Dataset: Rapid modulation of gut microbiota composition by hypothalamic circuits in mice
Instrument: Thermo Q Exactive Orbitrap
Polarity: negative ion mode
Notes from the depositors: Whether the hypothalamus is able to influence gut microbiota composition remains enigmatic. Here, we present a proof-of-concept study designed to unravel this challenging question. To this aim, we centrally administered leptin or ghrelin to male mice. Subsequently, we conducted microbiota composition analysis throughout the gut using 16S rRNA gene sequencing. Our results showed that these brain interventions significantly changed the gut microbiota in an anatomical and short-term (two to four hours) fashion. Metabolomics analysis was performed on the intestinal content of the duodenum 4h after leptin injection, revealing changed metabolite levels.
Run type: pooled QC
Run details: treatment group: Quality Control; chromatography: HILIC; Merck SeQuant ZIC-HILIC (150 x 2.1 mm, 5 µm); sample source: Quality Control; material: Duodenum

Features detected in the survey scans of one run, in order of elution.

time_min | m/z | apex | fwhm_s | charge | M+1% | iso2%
19.66 | 265.9504 | 6.0e4 | 58 | - | - | -
19.66 | 173.9663 | 2.8e4 | 29 | - | - | -
19.71 | 161.8768 | 4.2e5 | 106 | - | - | -
19.71 | 255.8221 | 4.0e5 | 64 | - | - | -
19.71 | 186.8984 | 2.4e5 | 87 | - | - | -
19.71 | 103.0410 | 1.1e5 | 591 | - | - | -
19.71 | 403.3067 | 8.3e4 | 64 | - | - | -
19.71 | 124.8923 | 5.7e4 | 77 | - | - | -
19.71 | 213.9114 | 5.6e4 | 32 | - | - | -
19.71 | 296.9819 | 4.8e4 | 16 | - | - | -
19.71 | 62.9854 | 4.3e4 | 96 | - | - | -
19.71 | 292.8964 | 3.6e4 | 26 | - | - | -
19.71 | 239.0777 | 3.5e4 | 32 | - | - | -
19.76 | 90.9814 | 4.0e5 | 29 | - | - | -
19.76 | 257.8192 | 3.8e5 | 64 | - | - | -
19.76 | 209.0673 | 2.1e5 | 19 | - | - | -
19.76 | 204.9251 | 8.1e4 | 99 | - | - | -
19.76 | 226.9095 | 5.9e4 | 122 | - | - | -
19.82 | 212.8853 | 2.6e5 | 83 | - | - | -
19.82 | 141.8690 | 2.5e5 | 83 | - | - | -
19.82 | 209.9496 | 8.3e4 | 77 | - | - | -
19.82 | 218.8767 | 5.1e4 | 16 | - | - | -
19.82 | 178.9783 | 4.3e4 | 48 | - | - | -
19.82 | 248.8872 | 3.6e4 | 35 | - | - | -
19.82 | 177.9065 | 3.3e4 | 32 | - | - | -
19.82 | 163.9298 | 2.5e4 | 26 | - | - | -
19.87 | 188.8623 | 2.2e5 | 90 | - | - | -
19.87 | 91.0112 | 1.4e5 | 32 | - | - | -
19.87 | 224.9999 | 6.5e4 | 128 | - | - | -
19.87 | 114.9911 | 4.0e4 | 23 | - | - | -
19.87 | 125.8743 | 3.4e4 | 26 | - | - | -
19.92 | 122.8956 | 1.7e5 | 64 | - | - | -
19.92 | 231.9437 | 1.4e5 | 64 | - | - | -
19.92 | 201.1252 | 8.8e4 | 19 | - | - | -
19.92 | 400.2790 | 7.4e4 | 64 | - | - | -
19.92 | 117.0571 | 5.7e4 | 35 | - | - | -
19.92 | 239.9040 | 5.0e4 | 71 | - | - | -
19.92 | 157.8844 | 4.9e4 | 144 | - | - | -
19.92 | 131.0475 | 4.7e4 | 26 | - | - | -
19.92 | 316.9214 | 4.6e4 | 77 | - | - | -
19.92 | 289.9021 | 3.8e4 | 61 | - | - | -
19.92 | 147.0310 | 3.7e4 | 55 | - | - | -
19.92 | 164.9486 | 3.6e4 | 48 | - | - | -
19.92 | 213.9173 | 3.4e4 | 26 | - | - | -
19.92 | 255.9219 | 2.9e4 | 26 | - | - | -
19.98 | 187.8734 | 5.7e4 | 99 | - | - | -
19.98 | 126.0210 | 4.6e4 | 80 | - | - | -
19.98 | 84.9913 | 4.0e4 | 39 | - | - | -
19.98 | 189.8707 | 4.0e4 | 67 | - | - | -
19.98 | 185.0574 | 3.8e4 | 16 | - | - | -
19.98 | 142.9830 | 3.4e4 | 26 | - | - | -
20.03 | 188.8956 | 8.2e4 | 61 | - | - | -
20.03 | 112.9885 | 5.3e4 | 23 | - | - | -
20.03 | 219.8459 | 5.1e4 | 23 | - | - | -
20.03 | 170.9453 | 5.1e4 | 39 | - | - | -
20.03 | 216.8850 | 3.5e4 | 42 | - | - | -
20.09 | 178.9213 | 4.6e4 | 39 | - | - | -
20.09 | 90.9115 | 4.5e4 | 48 | - | - | -
20.09 | 144.0466 | 4.4e4 | 225 | - | - | -
20.09 | 135.9221 | 4.2e4 | 74 | - | - | -
20.09 | 304.2363 | 4.1e4 | 157 | - | - | -
20.14 | 91.0276 | 4.5e5 | 80 | - | - | -
20.14 | 143.8662 | 1.3e5 | 93 | - | - | -
20.14 | 90.9897 | 1.1e5 | 22 | - | - | -
20.14 | 141.0318 | 4.0e4 | 45 | - | - | -
20.19 | 91.0147 | 1.7e5 | 35 | - | - | -
20.19 | 188.9501 | 5.0e4 | 131 | - | - | -
20.19 | 295.2279 | 4.8e4 | 48 | - | - | -
20.25 | 195.8116 | 2.5e5 | 13 | - | - | -
20.25 | 189.9324 | 1.1e5 | 22 | - | - | -
20.25 | 115.0413 | 6.4e4 | 42 | - | - | -
20.25 | 197.0675 | 5.6e4 | 87 | - | - | -
20.25 | 165.8376 | 5.4e4 | 19 | - | - | -
20.25 | 185.8461 | 5.2e4 | 115 | - | - | -
20.25 | 326.9037 | 5.2e4 | 71 | - | - | -
20.25 | 156.0676 | 5.1e4 | 61 | - | - | -
20.25 | 199.1096 | 5.1e4 | 67 | - | - | -
20.25 | 145.9510 | 4.8e4 | 164 | - | - | -
20.25 | 118.0240 | 4.4e4 | 93 | - | - | -
20.25 | 176.0394 | 4.3e4 | 38 | - | - | -
20.25 | 155.8754 | 3.8e4 | 38 | - | - | -
20.25 | 88.0412 | 3.6e4 | 22 | - | - | -
20.25 | 128.8793 | 3.5e4 | 26 | - | - | -
20.25 | 191.8627 | 2.8e4 | 22 | - | - | -
20.30 | 186.8648 | 8.5e4 | 26 | - | - | -
20.30 | 219.0150 | 3.6e4 | 45 | - | - | -
20.30 | 141.0206 | 2.6e4 | 29 | - | - | -
20.35 | 90.9828 | 2.6e5 | 16 | - | - | -
20.35 | 450.2858 | 4.0e4 | 48 | - | - | -
20.35 | 178.9783 | 3.0e4 | 45 | - | - | -
20.40 | 181.9184 | 1.1e5 | 48 | - | - | -
20.40 | 198.9082 | 7.3e4 | 32 | - | - | -
20.46 | 242.9436 | 3.3e5 | 51 | - | - | -
20.46 | 304.9140 | 2.3e5 | 26 | - | - | -
20.46 | 178.9500 | 6.8e4 | 45 | - | - | -
20.46 | 117.0572 | 6.0e4 | 263 | - | - | -
20.46 | 246.9877 | 4.9e4 | 202 | - | - | -
20.46 | 249.9049 | 4.8e4 | 51 | - | - | -
20.46 | 338.8943 | 4.0e4 | 22 | - | - | -
20.51 | 164.9283 | 2.6e5 | 42 | - | - | -
